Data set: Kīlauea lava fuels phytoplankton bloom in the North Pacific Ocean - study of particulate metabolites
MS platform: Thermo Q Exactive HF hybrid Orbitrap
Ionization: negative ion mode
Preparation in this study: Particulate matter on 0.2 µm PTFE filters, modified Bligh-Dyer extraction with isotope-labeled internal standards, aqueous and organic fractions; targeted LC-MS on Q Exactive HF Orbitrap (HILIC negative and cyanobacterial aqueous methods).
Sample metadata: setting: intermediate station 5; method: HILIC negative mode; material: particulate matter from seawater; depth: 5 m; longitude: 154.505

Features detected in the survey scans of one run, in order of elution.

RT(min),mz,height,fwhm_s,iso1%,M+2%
2.65,109.0397,1.8e5,14,-,-
2.66,240.0878,1.1e5,33,-,-
2.66,148.1124,8.1e4,28,-,-
2.68,61.0013,3.4e5,4,-,-
2.68,75.9934,8.2e4,9,-,-
2.68,82.9530,7.7e4,7,-,-
2.68,196.9033,7.1e4,22,-,-
2.68,152.0346,6.8e4,14,-,-
2.69,60.9737,8.5e4,11,-,-
2.71,208.0611,1.0e5,30,-,-
2.71,212.9375,8.6e4,26,-,-
2.74,156.9957,1.1e5,61,-,-
2.76,61.1143,3.6e5,5,-,-
2.76,60.9668,1.2e5,11,-,-
2.76,311.1692,1.1e5,15,-,-
2.77,61.0168,1.2e5,6,-,-
2.77,310.9026,1.1e5,8,-,-
2.77,325.1848,9.9e4,8,-,-
2.77,243.1603,7.2e4,8,-,-
2.82,246.0577,9.8e4,6,-,-
2.82,156.9432,9.2e4,22,-,-
2.82,95.0240,5.9e4,7,-,-
2.83,61.0361,1.6e5,21,-,-
2.87,186.1131,2.9e5,24,-,-
2.87,366.0358,1.2e5,56,-,-
2.87,137.0267,7.5e4,44,-,-
2.90,60.9571,1.3e5,4,-,-
2.90,212.8721,7.5e4,13,-,-
2.90,154.9979,7.5e4,7,-,-
2.90,239.1066,6.8e4,7,-,-
2.91,171.8309,8.5e4,10,-,-
2.91,98.0236,8.5e4,82,-,-
2.91,87.0076,6.1e4,20,-,-
2.93,117.0911,7.0e4,14,-,-
2.94,227.7678,1.3e5,17,-,-
2.94,98.9548,1.0e5,12,-,-
2.94,206.0464,7.3e4,16,-,-
2.96,61.0169,1.2e5,6,-,-
2.96,60.9744,9.6e4,25,-,-
2.96,167.8360,9.6e4,35,-,-
